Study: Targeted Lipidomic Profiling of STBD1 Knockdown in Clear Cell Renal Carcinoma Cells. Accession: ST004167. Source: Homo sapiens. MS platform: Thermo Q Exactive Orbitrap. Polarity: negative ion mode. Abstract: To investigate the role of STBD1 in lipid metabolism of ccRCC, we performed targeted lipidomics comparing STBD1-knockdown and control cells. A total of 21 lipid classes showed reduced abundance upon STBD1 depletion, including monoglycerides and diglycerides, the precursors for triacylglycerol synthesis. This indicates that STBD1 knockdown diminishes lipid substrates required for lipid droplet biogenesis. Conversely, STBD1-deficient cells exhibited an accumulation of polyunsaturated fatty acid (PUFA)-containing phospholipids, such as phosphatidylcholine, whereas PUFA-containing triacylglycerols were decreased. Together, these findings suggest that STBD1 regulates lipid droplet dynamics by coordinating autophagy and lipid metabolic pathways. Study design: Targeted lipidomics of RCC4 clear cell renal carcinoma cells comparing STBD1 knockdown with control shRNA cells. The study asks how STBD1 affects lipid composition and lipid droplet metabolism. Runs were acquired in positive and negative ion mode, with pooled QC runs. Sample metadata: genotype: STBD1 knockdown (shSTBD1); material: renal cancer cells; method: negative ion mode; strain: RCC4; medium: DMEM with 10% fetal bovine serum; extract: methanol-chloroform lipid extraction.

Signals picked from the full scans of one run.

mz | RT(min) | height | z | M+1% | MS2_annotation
992.6633 | 13.02 | 1.3e6 | 1 | 51 |
780.5819 | 13.02 | 1.1e6 | 1 | 71 |
293.1760 | 13.02 | 6.6e5 | - | - | C17H25O4-
734.5924 | 13.02 | 4.1e5 | 1 | 48 |
855.6887 | 13.02 | 2.6e5 | - | - |
620.5986 | 13.02 | 2.3e5 | - | - |
700.5255 | 13.02 | 2.3e5 | - | - |
702.5232 | 13.02 | 2.1e5 | - | - |
982.6327 | 13.02 | 2.1e5 | 1 | 52 |
846.6596 | 13.05 | 7.1e6 | 1 | 56 |
873.6787 | 13.05 | 2.5e6 | 1 | 56 |
970.6656 | 13.05 | 1.7e6 | 1 | 67 |
810.6826 | 13.05 | 1.4e6 | 1 | 50 |
914.6471 | 13.05 | 6.1e5 | 1 | 46 |
316.9480 | 13.05 | 5.7e5 | 1 | 9 |
248.9604 | 13.05 | 3.8e5 | - | - |
384.9355 | 13.05 | 3.6e5 | 1 | 10 |
718.6375 | 13.05 | 3.4e5 | 1 | 49 |
890.6092 | 13.05 | 3.3e5 | 1 | 53 |
895.6972 | 13.05 | 2.9e5 | 1 | 73 |
856.6026 | 13.05 | 2.5e5 | - | - |
800.6180 | 13.08 | 1.4e6 | 1 | 48 | PE 40:1, C45H88NO8P [M-H]-
868.6057 | 13.08 | 2.8e5 | 1 | 48 |
692.6204 | 13.16 | 3.7e6 | 1 | 50 | C43H82NO5-
682.5917 | 13.16 | 2.9e6 | - | - |
710.6138 | 13.16 | 4.6e5 | 1 | 22 |
807.6008 | 13.16 | 4.2e5 | - | - |
685.5923 | 13.16 | 4.0e5 | - | - |
726.5415 | 13.16 | 3.2e5 | - | - |
861.7094 | 13.19 | 3.3e5 | 1 | 52 | SM 42:0;O2, C47H97N2O6P [M+HCOO]-
694.6360 | 13.32 | 5.3e6 | 1 | 46 | C43H84NO5-
684.6073 | 13.32 | 3.4e6 | 1 | 47 |
711.6263 | 13.32 | 1.2e6 | 1 | 45 |
808.6138 | 13.32 | 1.1e6 | 1 | 59 |
884.7206 | 13.32 | 4.3e5 | 1 | 53 | C51H98NO10-
728.5575 | 13.32 | 4.0e5 | 1 | 46 |
762.6234 | 13.32 | 2.8e5 | 1 | 59 |
858.7045 | 13.38 | 7.3e6 | 1 | 55 |
668.6203 | 13.38 | 2.3e6 | 1 | 46 | C41H82NO5-
926.6919 | 13.38 | 1.5e6 | 1 | 55 |
658.5917 | 13.38 | 1.4e6 | 1 | 42 |
875.6948 | 13.38 | 7.3e5 | 1 | 54 |
782.5976 | 13.38 | 6.0e5 | 1 | 58 |
972.6814 | 13.38 | 4.9e5 | 1 | 67 |
994.6788 | 13.38 | 4.1e5 | 1 | 61 |
452.9233 | 13.38 | 3.4e5 | - | - |
520.9107 | 13.38 | 2.9e5 | - | - |
916.6624 | 13.38 | 2.5e5 | 1 | 49 |
812.6987 | 13.38 | 2.1e5 | 1 | 59 |
848.6757 | 13.40 | 2.7e6 | 1 | 55 |
894.6227 | 13.40 | 2.1e5 | 1 | 52 |
706.6364 | 13.46 | 6.1e5 | 1 | 53 |
696.6076 | 13.46 | 5.2e5 | - | - |
680.6207 | 13.54 | 1.7e6 | 1 | 45 | C42H82NO5-
670.5921 | 13.54 | 1.3e6 | 1 | 47 |
870.7050 | 13.54 | 6.4e5 | 1 | 58 | C50H96NO10-
697.6110 | 13.54 | 5.0e5 | 1 | 45 |
860.6754 | 13.54 | 3.4e5 | 1 | 43 |
794.5981 | 13.54 | 3.3e5 | 1 | 62 |
682.6364 | 13.88 | 3.2e5 | 1 | 41 | C42H84NO5-
672.6077 | 13.88 | 2.4e5 | 1 | 46 |
720.6521 | 13.96 | 1.4e6 | 1 | 51 |
710.6229 | 13.96 | 1.1e6 | - | - |
737.6424 | 13.96 | 4.1e5 | - | - |
834.6294 | 13.96 | 3.3e5 | 1 | 59 |
854.6649 | 13.96 | 2.7e5 | 1 | 64 | C49H93NO8P-
884.7198 | 14.01 | 1.2e6 | 1 | 74 | C51H98NO10-
874.6910 | 14.01 | 3.7e5 | 1 | 57 |
952.7071 | 14.01 | 2.6e5 | 1 | 49 |
694.6355 | 14.04 | 3.0e7 | 1 | 50 | C43H84NO5-
684.6067 | 14.04 | 1.2e7 | 1 | 45 |
711.6258 | 14.04 | 3.4e6 | 1 | 44 |
828.6491 | 14.04 | 2.5e6 | 1 | 51 |
808.6132 | 14.04 | 2.3e6 | 1 | 62 |
762.6232 | 14.04 | 9.4e5 | 1 | 41 |
728.5564 | 14.04 | 8.7e5 | 1 | 46 |
648.6298 | 14.04 | 6.6e5 | 1 | 36 |
896.6367 | 14.04 | 5.6e5 | 1 | 51 |
793.5525 | 14.04 | 3.4e5 | 1 | 37 |
678.6411 | 14.04 | 2.8e5 | 1 | 51 |
783.5242 | 14.04 | 2.5e5 | 1 | 51 |
964.6231 | 14.04 | 2.4e5 | 1 | 57 |
722.6683 | 14.31 | 2.9e5 | 1 | 48 |
712.6394 | 14.31 | 2.6e5 | - | - |
982.7934 | 14.31 | 2.4e5 | 1 | 63 |
886.7361 | 14.34 | 2.9e5 | 1 | 61 |
696.6515 | 14.37 | 4.3e6 | 1 | 45 | C43H86NO5-
713.6419 | 14.37 | 1.1e6 | 1 | 45 |
810.6292 | 14.37 | 1.0e6 | 1 | 62 |
686.6228 | 14.40 | 3.1e6 | 1 | 46 |
730.5726 | 14.40 | 4.1e5 | 1 | 45 |
1008.8090 | 14.40 | 2.5e5 | 1 | 66 |
708.6522 | 14.53 | 4.6e5 | 1 | 49 |
698.6235 | 14.53 | 4.2e5 | 1 | 48 |
856.6809 | 14.89 | 3.4e5 | 1 | 58 | C49H95NO8P-
722.6675 | 14.92 | 9.2e5 | 1 | 54 | C45H88NO5-
712.6387 | 14.92 | 8.9e5 | 1 | 45 |
739.6578 | 14.92 | 3.1e5 | 1 | 49 |
836.6447 | 14.92 | 2.3e5 | 1 | 55 |
724.6831 | 15.14 | 3.2e5 | 1 | 44 |
714.6543 | 15.14 | 2.5e5 | 1 | 52 |
1399.9642 | 15.49 | 3.9e5 | 1 | 91 |
1425.9801 | 15.52 | 7.9e5 | 1 | 86 |
1447.9618 | 15.52 | 2.5e5 | 1 | 98 |
1451.9957 | 15.57 | 6.8e5 | 1 | 90 |
1473.9777 | 15.57 | 2.4e5 | 1 | 91 |
1427.9958 | 15.79 | 1.0e6 | 1 | 83 |
1449.9776 | 15.79 | 3.2e5 | 1 | 83 |
1401.9791 | 15.79 | 3.0e5 | 1 | 84 |
1454.0112 | 15.84 | 1.1e6 | 1 | 89 |
1475.9931 | 15.84 | 3.6e5 | 1 | 84 |
1092.9017 | 15.93 | 2.3e5 | 1 | 77 |
1403.9953 | 16.06 | 5.2e5 | 1 | 78 |
1430.0109 | 16.06 | 4.3e5 | 1 | 88 |
1456.0266 | 16.09 | 6.5e5 | 1 | 86 |
1478.0083 | 16.09 | 2.3e5 | 1 | 90 |
293.1761 | 16.60 | 5.2e5 | - | - | C17H25O4-
452.9231 | 16.78 | 3.7e5 | 1 | 7 |
384.9356 | 16.78 | 3.5e5 | 1 | 7 |
316.9480 | 16.81 | 5.0e5 | 1 | 7 |
248.9609 | 16.81 | 4.1e5 | 1 | 6 |
311.2020 | 17.13 | 2.1e5 | 1 | 24 |
510.8817 | 20.43 | 2.9e5 | 1 | 8 |
306.9194 | 20.43 | 2.1e5 | - | - |
248.9732 | 20.45 | 1.0e7 | 1 | 6 |
578.8693 | 20.45 | 3.4e5 | 1 | 9 |
646.8568 | 20.45 | 2.9e5 | 1 | 13 |
442.8943 | 20.45 | 2.6e5 | - | - |
714.8442 | 20.45 | 2.4e5 | 1 | 17 |
833.7948 | 20.48 | 1.7e6 | 1 | 60 |
823.7661 | 20.48 | 7.7e5 | 1 | 57 |
850.7842 | 20.48 | 6.5e5 | 1 | 50 |
907.8686 | 20.48 | 2.9e5 | - | - |
235.9259 | 20.48 | 2.5e5 | 1 | 8 |
588.8981 | 20.50 | 1.3e6 | 1 | 10 |
452.9232 | 20.50 | 1.2e6 | 1 | 7 |
316.9481 | 20.50 | 9.6e5 | - | - |
947.7718 | 20.50 | 9.2e5 | 1 | 74 |
248.9611 | 20.50 | 6.8e5 | 1 | 5 |
520.9105 | 20.53 | 1.2e6 | 1 | 10 |
656.8856 | 20.53 | 9.7e5 | 1 | 13 |
384.9356 | 20.53 | 8.9e5 | 1 | 7 |
724.8731 | 20.53 | 8.4e5 | 1 | 12 |
792.8607 | 20.53 | 6.7e5 | 1 | 14 |
860.8480 | 20.53 | 5.0e5 | 1 | 18 |
928.8360 | 20.53 | 3.2e5 | 1 | 17 |
996.8227 | 20.53 | 2.1e5 | 1 | 18 |
293.1766 | 20.93 | 2.8e5 | 1 | 20 | C17H25O4-
231.9318 | 20.93 | 2.5e5 | - | - |
